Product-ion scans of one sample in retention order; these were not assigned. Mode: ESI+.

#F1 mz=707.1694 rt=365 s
msms <- data.frame(mz = c(169.053, 195.218, 223.062, 224.068, 225.065, 283.042, 329.047, 355.078, 356.060, 357.071, 359.023, 361.023, 371.105, 372.107, 373.097, 392.248, 400.728, 446.116, 447.119, 448.123, 507.003, 545.467, 579.614, 619.442, 628.753, 644.009, 707.170),
  intensity = c(1, 1, 1, 2, 1, 1, 1, 1, 1, 2, 1, 1, 2, 1, 3, 1, 1, 1, 1, 2, 1, 1, 1, 1, 1, 1, 100))

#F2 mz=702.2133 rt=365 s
msms <- data.frame(mz = c(207.032, 209.012, 223.067, 224.067, 225.032, 227.019, 239.096, 281.052, 285.010, 297.083, 298.082, 299.067, 300.069, 335.287, 341.025, 353.046, 355.071, 356.070, 357.037, 357.073, 359.027, 361.026, 371.102, 372.037, 372.103, 372.904, 373.103, 374.107, 429.091, 430.087, 445.114, 449.114, 472.139, 559.521, 627.703, 699.638),
  intensity = c(11, 6, 54, 8, 9, 7, 10, 26, 11, 10, 11, 30, 8, 6, 11, 6, 74, 33, 6, 39, 16, 7, 100, 6, 35, 6, 25, 8, 20, 17, 27, 6, 6, 9, 7, 9))

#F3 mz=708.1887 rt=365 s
msms <- data.frame(mz = c(119.029, 140.074, 176.029, 197.080, 198.865, 205.127, 218.934, 221.106, 298.090, 319.911, 335.185, 341.797, 350.116, 356.081, 357.083, 360.037, 373.114, 374.943, 381.304, 415.108, 419.815, 460.738, 471.329, 513.758, 517.453, 537.611, 540.386, 549.515, 578.683, 590.855, 599.134, 613.398, 648.868, 666.969, 669.484, 680.486),
  intensity = c(50, 52, 52, 40, 53, 41, 43, 48, 78, 38, 43, 60, 40, 47, 64, 45, 100, 57, 84, 48, 43, 48, 41, 48, 74, 48, 48, 52, 47, 50, 48, 53, 50, 47, 52, 62))

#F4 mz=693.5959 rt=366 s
msms <- data.frame(mz = c(117.959, 209.919, 294.220, 306.820, 353.256, 356.753, 364.788, 365.775, 399.150, 402.876, 410.992, 439.321, 465.935, 476.959, 477.722, 505.345, 515.143, 532.413, 534.664, 544.705, 549.487, 579.625, 596.579, 635.690, 650.983, 674.528, 675.596, 675.626, 676.610, 677.576, 678.616, 679.525, 690.527, 691.438, 691.505, 691.542),
  intensity = c(39, 56, 49, 43, 54, 52, 43, 41, 51, 72, 51, 95, 39, 41, 41, 54, 54, 38, 62, 54, 74, 52, 41, 39, 56, 49, 48, 52, 97, 39, 44, 46, 100, 39, 54, 39))

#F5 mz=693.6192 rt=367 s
msms <- data.frame(mz = c(200.860, 222.975, 275.213, 278.804, 310.818, 323.162, 347.122, 354.186, 396.787, 439.195, 439.310, 440.321, 468.714, 483.765, 496.721, 521.009, 540.744, 549.501, 550.268, 559.525, 560.523, 566.103, 568.859, 580.057, 621.556, 627.415, 652.255, 658.483, 666.268, 675.602, 676.609, 677.554, 677.614, 678.603, 691.460, 691.536),
  intensity = c(23, 23, 18, 16, 13, 11, 23, 26, 10, 30, 35, 29, 11, 13, 14, 25, 10, 47, 29, 48, 19, 14, 14, 14, 26, 20, 21, 13, 13, 100, 53, 15, 27, 19, 18, 13))

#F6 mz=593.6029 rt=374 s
msms <- data.frame(mz = c(107.968, 156.955, 165.012, 190.901, 206.890, 208.894, 209.080, 237.002, 241.866, 256.825, 258.184, 264.886, 287.922, 288.932, 302.177, 305.248, 309.327, 310.309, 310.357, 313.002, 327.344, 355.091, 358.144, 363.095, 382.917, 386.914, 399.827, 404.755, 424.286, 433.304, 434.298, 435.284, 455.317, 554.976, 591.511, 593.604),
  intensity = c(12, 9, 15, 11, 16, 11, 11, 8, 11, 17, 10, 9, 11, 10, 9, 11, 15, 100, 8, 10, 16, 10, 9, 8, 8, 10, 10, 11, 10, 9, 11, 10, 9, 10, 9, 80))

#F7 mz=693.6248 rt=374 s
msms <- data.frame(mz = c(190.906, 196.859, 205.189, 231.098, 271.867, 275.001, 334.836, 344.116, 360.958, 373.863, 376.129, 401.202, 403.214, 421.245, 422.714, 433.259, 437.196, 440.325, 473.436, 483.002, 483.374, 506.926, 535.329, 550.487, 559.516, 560.913, 575.371, 600.512, 633.145, 634.531, 669.004, 675.597, 676.604, 677.602, 690.549, 691.490),
  intensity = c(28, 10, 10, 18, 9, 13, 10, 11, 12, 11, 11, 10, 15, 14, 10, 10, 10, 16, 15, 12, 12, 17, 13, 15, 10, 12, 15, 15, 17, 11, 10, 100, 41, 29, 10, 12))

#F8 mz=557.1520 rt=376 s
msms <- data.frame(mz = c(141.094, 156.019, 175.953, 198.866, 216.924, 253.108, 254.822, 256.133, 257.958, 263.965, 267.112, 286.765, 294.786, 302.806, 340.774, 342.770, 352.811, 361.320, 380.738, 385.795, 387.784, 390.680, 400.738, 441.302, 446.826, 554.258, 554.495, 555.376, 555.584, 557.151),
  intensity = c(33, 33, 23, 20, 29, 21, 20, 23, 24, 18, 17, 23, 23, 23, 23, 26, 28, 17, 23, 15, 23, 16, 16, 18, 26, 14, 26, 29, 14, 100))

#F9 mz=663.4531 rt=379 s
msms <- data.frame(mz = c(80.948, 96.918, 111.115, 121.063, 185.894, 190.905, 205.039, 208.894, 247.950, 255.978, 275.214, 318.060, 326.758, 329.168, 341.015, 353.935, 383.142, 432.768, 439.200, 440.210, 463.788, 495.267, 498.287, 547.352, 551.318, 552.334, 554.353, 602.549, 605.313, 607.211, 607.394, 608.304, 608.400, 643.179, 661.447, 663.459),
  intensity = c(17, 9, 7, 7, 8, 8, 8, 7, 8, 7, 8, 8, 15, 9, 11, 9, 7, 9, 19, 9, 8, 41, 8, 8, 28, 20, 8, 7, 8, 7, 81, 7, 16, 7, 12, 100))

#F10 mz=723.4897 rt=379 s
msms <- data.frame(mz = c(439.204, 495.268, 497.841, 551.323, 607.392, 608.402, 643.099, 663.365, 663.450, 664.451, 665.464, 685.439, 686.450, 687.438, 721.565),
  intensity = c(4, 11, 5, 16, 16, 5, 5, 4, 29, 6, 5, 100, 34, 5, 5))

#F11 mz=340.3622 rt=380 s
msms <- data.frame(mz = c(80.948, 82.937, 84.087, 97.061, 99.096, 115.118, 128.109, 138.895, 156.140, 164.073, 172.973, 181.202, 222.973, 283.091, 294.981, 338.340, 340.361),
  intensity = c(16, 5, 10, 8, 8, 8, 9, 11, 16, 13, 9, 8, 11, 9, 9, 49, 100))

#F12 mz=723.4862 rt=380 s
msms <- data.frame(mz = c(495.270, 496.275, 551.331, 552.337, 607.391, 608.401, 663.455, 664.458, 685.438, 686.435, 687.435),
  intensity = c(9, 5, 14, 5, 6, 6, 24, 18, 100, 21, 5))

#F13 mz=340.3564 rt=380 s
msms <- data.frame(mz = c(80.947, 82.945, 83.088, 107.968, 111.079, 111.118, 139.075, 181.158, 184.165, 242.848, 253.237, 256.049, 282.124, 306.117, 327.084, 338.338, 340.360),
  intensity = c(15, 8, 7, 5, 5, 9, 4, 6, 5, 7, 6, 5, 3, 5, 6, 7, 100))

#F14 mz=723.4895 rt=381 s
msms <- data.frame(mz = c(439.214, 495.260, 551.326, 552.324, 607.392, 608.397, 663.455, 664.458, 685.436, 686.438, 687.442),
  intensity = c(5, 12, 15, 7, 24, 8, 30, 17, 100, 31, 5))

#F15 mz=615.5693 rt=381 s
msms <- data.frame(mz = c(98.921, 173.104, 175.039, 180.921, 185.887, 193.009, 232.154, 250.102, 256.831, 257.805, 274.888, 281.841, 283.834, 291.909, 299.119, 328.847, 331.945, 348.983, 360.836, 370.799, 378.850, 386.026, 402.736, 438.297, 465.789, 483.979, 490.437, 495.056, 559.517, 573.358, 595.322, 615.578),
  intensity = c(5, 5, 4, 5, 4, 5, 3, 5, 6, 3, 3, 4, 3, 3, 5, 5, 3, 4, 3, 5, 4, 3, 4, 3, 3, 3, 6, 4, 11, 3, 3, 100))

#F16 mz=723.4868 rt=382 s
msms <- data.frame(mz = c(495.269, 496.266, 551.334, 552.332, 607.391, 608.392, 663.458, 664.458, 665.461, 685.436, 686.441, 687.453),
  intensity = c(11, 4, 11, 6, 16, 7, 28, 14, 7, 100, 35, 6))

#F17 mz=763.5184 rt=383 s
msms <- data.frame(mz = c(101.071, 102.074, 187.037, 190.894, 197.012, 254.831, 258.821, 280.806, 284.836, 285.818, 318.850, 323.081, 374.295, 384.836, 385.131, 419.989, 424.733, 428.702, 437.193, 448.851, 477.209, 495.681, 519.390, 522.798, 523.165, 546.905, 577.521, 585.752, 585.793, 662.379, 675.597, 702.970, 718.681, 728.467, 761.348, 763.513),
  intensity = c(100, 7, 8, 11, 10, 13, 11, 7, 10, 9, 6, 10, 9, 9, 8, 9, 10, 7, 12, 6, 8, 6, 9, 7, 8, 9, 6, 5, 7, 11, 12, 6, 10, 9, 8, 18))

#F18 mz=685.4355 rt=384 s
msms <- data.frame(mz = c(683.692, 685.435),
  intensity = c(1, 100))

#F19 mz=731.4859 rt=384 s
msms <- data.frame(mz = c(80.949, 180.876, 188.987, 226.949, 250.177, 254.954, 311.148, 313.903, 344.770, 356.750, 375.003, 389.860, 398.966, 461.130, 496.266, 505.694, 518.904, 520.053, 526.000, 549.161, 610.060, 619.532, 620.679, 630.809, 663.517, 664.472, 685.468, 686.349, 686.445, 686.520, 686.850, 687.367, 687.445, 687.549, 688.445, 728.042),
  intensity = c(12, 7, 10, 10, 7, 10, 11, 15, 9, 12, 8, 9, 20, 11, 8, 8, 11, 13, 7, 9, 7, 9, 8, 8, 8, 9, 10, 10, 63, 8, 11, 10, 100, 8, 29, 8))

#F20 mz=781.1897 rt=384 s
msms <- data.frame(mz = c(116.109, 117.063, 123.055, 124.087, 167.054, 192.908, 223.063, 223.125, 224.071, 258.820, 266.999, 299.058, 301.052, 318.895, 355.066, 356.082, 357.071, 361.031, 371.103, 372.100, 373.105, 374.103, 430.093, 431.083, 438.730, 446.096, 447.143, 448.117, 504.101, 516.994, 577.884, 616.618, 699.988, 777.720, 779.544, 781.188),
  intensity = c(3, 2, 2, 3, 3, 2, 4, 2, 2, 3, 3, 2, 2, 2, 5, 3, 5, 3, 4, 5, 3, 4, 2, 3, 2, 2, 2, 4, 2, 2, 2, 2, 2, 2, 2, 100))

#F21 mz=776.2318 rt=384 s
msms <- data.frame(mz = c(223.064, 224.059, 225.043, 239.094, 254.984, 266.997, 268.006, 285.009, 297.084, 299.066, 301.062, 335.880, 341.016, 355.071, 356.071, 357.074, 358.068, 359.020, 371.101, 372.099, 373.108, 374.110, 415.041, 429.092, 430.087, 432.073, 445.118, 456.975, 468.699, 471.367, 490.939, 503.116, 504.105, 519.137, 595.147, 743.167),
  intensity = c(34, 10, 10, 7, 8, 7, 10, 21, 19, 51, 7, 8, 15, 38, 23, 13, 7, 16, 100, 21, 12, 8, 15, 28, 20, 9, 23, 7, 8, 8, 10, 17, 21, 9, 8, 8))

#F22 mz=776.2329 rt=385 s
msms <- data.frame(mz = c(149.044, 223.065, 225.044, 241.095, 266.994, 267.996, 281.052, 282.048, 285.010, 297.084, 299.064, 300.065, 301.057, 341.020, 355.072, 356.073, 357.068, 358.007, 359.031, 361.021, 371.102, 372.103, 373.099, 375.083, 429.092, 430.084, 431.086, 445.120, 446.127, 447.115, 503.112, 504.103, 505.110, 742.187, 745.199, 776.241),
  intensity = c(6, 36, 6, 4, 8, 6, 27, 5, 7, 32, 24, 4, 6, 10, 100, 15, 17, 4, 15, 7, 55, 22, 17, 4, 28, 9, 11, 24, 12, 10, 13, 10, 6, 4, 5, 4))

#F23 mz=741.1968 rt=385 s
msms <- data.frame(mz = c(80.948, 147.072, 149.045, 167.054, 221.083, 239.098, 281.051, 282.047, 283.048, 285.009, 299.063, 300.063, 301.054, 302.065, 326.969, 341.017, 355.069, 356.072, 357.070, 359.029, 360.036, 361.022, 382.737, 415.034, 429.090, 430.083, 431.094, 475.004, 503.106, 504.104, 505.105, 506.089, 507.115, 628.213, 685.436, 686.436),
  intensity = c(19, 11, 12, 20, 15, 11, 27, 22, 20, 12, 100, 34, 11, 9, 10, 18, 43, 15, 16, 55, 8, 10, 9, 33, 61, 16, 13, 13, 70, 58, 20, 10, 12, 9, 37, 21))

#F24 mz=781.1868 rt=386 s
msms <- data.frame(mz = c(149.043, 167.055, 223.063, 224.058, 275.090, 281.056, 282.054, 285.007, 287.010, 297.081, 306.881, 342.026, 355.073, 356.068, 357.068, 359.054, 360.037, 371.102, 372.104, 373.100, 374.079, 429.086, 430.087, 431.089, 433.224, 446.117, 447.117, 448.122, 449.121, 505.109, 594.273, 663.461, 767.769, 773.793, 777.256, 781.187),
  intensity = c(1, 2, 2, 2, 1, 4, 1, 1, 1, 1, 1, 1, 3, 2, 6, 1, 1, 4, 5, 6, 1, 2, 1, 1, 1, 3, 1, 1, 1, 1, 1, 1, 1, 1, 1, 100))

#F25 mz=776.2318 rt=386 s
msms <- data.frame(mz = c(117.958, 167.063, 223.065, 227.037, 267.004, 268.012, 281.054, 285.014, 287.009, 297.082, 299.060, 314.780, 316.106, 324.982, 341.016, 342.019, 355.071, 356.071, 357.073, 359.025, 360.030, 371.104, 372.105, 373.098, 416.033, 429.088, 430.096, 445.119, 446.132, 448.123, 488.048, 503.110, 504.117, 519.146, 743.166, 776.229),
  intensity = c(5, 5, 20, 9, 13, 7, 18, 7, 6, 12, 45, 9, 5, 7, 13, 9, 100, 41, 25, 14, 8, 73, 36, 26, 6, 33, 9, 27, 12, 9, 6, 20, 13, 6, 11, 8))

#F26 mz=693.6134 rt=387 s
msms <- data.frame(mz = c(174.954, 212.092, 220.869, 268.998, 282.301, 302.977, 306.959, 324.879, 338.263, 343.929, 390.276, 418.063, 422.090, 438.813, 439.314, 441.308, 455.966, 457.671, 457.897, 469.319, 470.339, 477.824, 526.021, 528.306, 539.680, 542.842, 542.991, 549.503, 551.318, 675.602, 676.601, 677.610, 690.009, 691.007, 691.417, 693.619),
  intensity = c(7, 4, 5, 4, 6, 4, 4, 3, 5, 4, 5, 4, 5, 4, 4, 3, 6, 4, 5, 5, 5, 5, 3, 4, 4, 5, 4, 3, 5, 16, 8, 4, 6, 3, 5, 100))

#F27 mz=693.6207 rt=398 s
msms <- data.frame(mz = c(157.000, 167.920, 191.060, 193.082, 203.124, 210.043, 229.775, 251.094, 257.073, 285.818, 322.214, 387.045, 392.314, 403.761, 411.189, 439.302, 459.968, 460.105, 460.791, 519.258, 527.905, 548.917, 553.144, 564.761, 580.965, 594.891, 626.459, 650.839, 656.157, 675.537, 675.601, 676.600, 678.586, 690.511, 691.484, 693.616),
  intensity = c(4, 6, 4, 5, 5, 5, 3, 3, 7, 4, 5, 4, 4, 5, 6, 5, 8, 5, 4, 3, 4, 4, 3, 3, 5, 3, 3, 3, 4, 5, 16, 6, 3, 3, 6, 100))

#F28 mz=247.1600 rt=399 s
msms <- data.frame(mz = c(80.946, 83.060, 124.087, 137.970, 140.104, 148.087, 162.995, 165.118, 181.975, 201.978, 202.863, 206.139, 247.161),
  intensity = c(22, 8, 100, 7, 5, 7, 6, 14, 6, 6, 5, 10, 9))

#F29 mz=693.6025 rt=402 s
msms <- data.frame(mz = c(82.944, 189.950, 196.864, 231.100, 254.013, 265.017, 281.142, 301.069, 322.136, 345.240, 349.308, 356.965, 357.144, 361.127, 364.846, 383.852, 433.023, 439.318, 445.261, 457.919, 469.700, 470.832, 520.255, 525.755, 529.904, 577.234, 599.494, 625.966, 627.128, 636.467, 653.614, 657.459, 675.602, 676.584, 678.566, 691.453),
  intensity = c(39, 29, 37, 24, 22, 22, 35, 25, 42, 21, 21, 26, 22, 24, 28, 34, 26, 22, 20, 28, 43, 28, 23, 21, 29, 28, 23, 24, 28, 21, 29, 27, 100, 34, 41, 25))

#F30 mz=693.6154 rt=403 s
msms <- data.frame(mz = c(140.902, 205.050, 243.099, 244.055, 263.886, 285.951, 295.154, 298.865, 337.209, 347.019, 352.892, 357.091, 361.938, 373.145, 387.833, 390.007, 397.233, 419.782, 433.208, 439.322, 460.160, 522.959, 523.047, 539.075, 570.689, 580.045, 597.190, 631.489, 635.446, 656.981, 669.266, 675.580, 677.615, 690.379, 691.759, 693.615),
  intensity = c(5, 4, 4, 6, 4, 5, 5, 4, 6, 5, 4, 6, 5, 5, 5, 6, 5, 4, 6, 6, 8, 5, 4, 5, 5, 5, 6, 5, 6, 5, 6, 8, 5, 4, 4, 100))

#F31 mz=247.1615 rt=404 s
msms <- data.frame(mz = c(80.947, 123.015, 124.088, 148.086, 163.076, 165.113, 204.864, 206.140),
  intensity = c(23, 9, 100, 13, 4, 15, 6, 11))

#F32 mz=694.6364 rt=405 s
msms <- data.frame(mz = c(107.967, 158.985, 163.089, 235.901, 243.841, 254.962, 265.178, 284.155, 291.083, 294.132, 309.289, 326.855, 369.211, 384.697, 389.123, 415.233, 427.343, 459.170, 465.311, 474.258, 482.964, 524.962, 539.777, 544.850, 579.799, 624.303, 632.026, 633.147, 638.337, 648.595, 658.398, 675.245, 675.603, 676.613, 678.576, 691.480),
  intensity = c(67, 67, 57, 71, 53, 45, 45, 45, 63, 53, 63, 49, 100, 67, 47, 59, 88, 55, 49, 45, 65, 49, 51, 61, 51, 55, 59, 53, 69, 53, 55, 51, 76, 57, 53, 76))

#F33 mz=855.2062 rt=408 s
msms <- data.frame(mz = c(140.070, 226.046, 281.053, 295.893, 297.082, 298.077, 316.772, 332.956, 355.071, 360.029, 363.869, 368.994, 371.113, 375.104, 376.051, 388.770, 412.775, 413.856, 428.728, 429.092, 431.105, 445.478, 447.128, 471.046, 514.723, 524.991, 570.387, 654.277, 685.333, 686.189, 695.004, 742.521, 823.811, 850.852, 852.227, 855.211),
  intensity = c(11, 7, 14, 9, 8, 11, 7, 8, 16, 11, 9, 11, 9, 10, 8, 8, 9, 9, 8, 9, 11, 11, 11, 11, 8, 8, 7, 10, 10, 9, 9, 8, 8, 8, 10, 100))

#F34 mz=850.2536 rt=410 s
msms <- data.frame(mz = c(138.914, 150.045, 167.057, 221.086, 223.073, 225.063, 281.050, 297.079, 298.157, 299.064, 300.062, 301.063, 338.100, 341.017, 342.023, 343.011, 355.072, 356.071, 357.070, 359.033, 371.105, 372.093, 373.105, 429.087, 431.086, 432.087, 445.117, 446.124, 447.127, 448.114, 503.115, 519.154, 715.124, 724.967, 816.554, 850.255),
  intensity = c(6, 10, 6, 9, 16, 10, 23, 20, 8, 28, 8, 6, 6, 21, 9, 6, 74, 37, 18, 22, 100, 21, 20, 46, 13, 6, 43, 28, 6, 6, 8, 8, 6, 6, 6, 9))

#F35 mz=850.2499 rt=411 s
msms <- data.frame(mz = c(90.978, 223.065, 267.002, 268.003, 281.054, 297.083, 298.087, 299.063, 341.025, 343.016, 355.004, 355.073, 356.069, 357.025, 357.062, 357.140, 359.022, 360.025, 371.102, 372.096, 373.088, 417.144, 429.081, 430.096, 431.086, 445.121, 446.135, 494.995, 503.107, 520.128, 554.862, 579.123, 595.009, 703.054, 815.205, 818.200),
  intensity = c(7, 8, 9, 8, 17, 23, 9, 17, 20, 7, 7, 100, 44, 8, 13, 8, 12, 10, 90, 23, 14, 7, 28, 27, 9, 40, 8, 7, 16, 8, 7, 12, 8, 7, 13, 7))

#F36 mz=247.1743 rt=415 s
msms <- data.frame(mz = c(80.947, 124.087, 125.089, 148.086, 165.117, 182.972, 190.903, 206.144, 228.228, 230.141, 232.890),
  intensity = c(12, 100, 11, 5, 4, 6, 5, 7, 4, 5, 4))

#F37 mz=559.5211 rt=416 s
msms <- data.frame(mz = c(80.948, 83.022, 120.939, 190.897, 198.860, 223.884, 232.885, 254.822, 256.823, 275.094, 281.839, 282.998, 299.899, 307.263, 342.763, 353.750, 359.134, 373.153, 376.685, 382.964, 388.781, 403.210, 403.781, 419.933, 420.940, 421.886, 476.074, 498.987, 499.382, 501.011, 557.442, 559.516),
  intensity = c(7, 9, 7, 7, 8, 7, 10, 12, 7, 12, 6, 7, 8, 6, 8, 6, 5, 6, 5, 10, 5, 6, 6, 5, 10, 9, 4, 5, 6, 5, 5, 100))

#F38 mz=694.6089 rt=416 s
msms <- data.frame(mz = c(127.109, 165.928, 168.988, 208.908, 215.029, 219.015, 233.071, 266.106, 286.838, 288.951, 303.914, 350.898, 353.803, 354.984, 368.972, 369.801, 409.850, 411.990, 439.301, 442.319, 452.982, 511.482, 518.274, 527.813, 565.692, 639.043, 651.008, 653.181, 654.004, 658.433, 675.621, 676.594, 677.575, 677.601, 692.854, 694.616),
  intensity = c(10, 8, 10, 12, 11, 7, 9, 9, 9, 10, 8, 8, 7, 13, 8, 8, 9, 7, 9, 7, 8, 7, 7, 9, 7, 9, 10, 8, 8, 9, 17, 11, 8, 10, 9, 100))

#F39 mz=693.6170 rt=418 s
msms <- data.frame(mz = c(162.914, 165.064, 171.103, 180.208, 216.143, 220.869, 255.937, 336.905, 351.978, 356.839, 372.824, 372.877, 380.847, 383.023, 383.246, 386.203, 392.735, 411.156, 414.974, 422.852, 457.324, 460.154, 468.986, 469.254, 492.938, 524.675, 527.967, 550.981, 569.840, 578.077, 607.441, 612.944, 637.885, 675.604, 675.641, 693.615),
  intensity = c(4, 4, 3, 4, 5, 4, 5, 3, 5, 4, 4, 4, 5, 3, 5, 4, 5, 4, 4, 4, 3, 4, 4, 4, 4, 5, 4, 4, 4, 5, 4, 6, 3, 5, 5, 100))

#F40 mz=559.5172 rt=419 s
msms <- data.frame(mz = c(82.944, 90.976, 106.948, 123.123, 129.983, 158.966, 222.883, 247.088, 249.918, 274.272, 274.789, 282.965, 283.862, 284.812, 314.946, 317.001, 320.780, 349.855, 358.177, 383.941, 385.794, 386.972, 387.001, 389.186, 431.805, 457.884, 492.980, 498.381, 514.232, 534.993, 539.779, 556.995, 557.099, 557.378, 557.493, 559.522),
  intensity = c(8, 6, 7, 12, 9, 8, 8, 7, 5, 7, 5, 8, 8, 8, 7, 5, 8, 6, 10, 7, 6, 9, 9, 10, 6, 7, 5, 8, 6, 7, 5, 11, 7, 7, 16, 100))

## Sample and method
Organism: Homo sapiens
MS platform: maXis
Run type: standard
Title: DrugMetabolism
Tags: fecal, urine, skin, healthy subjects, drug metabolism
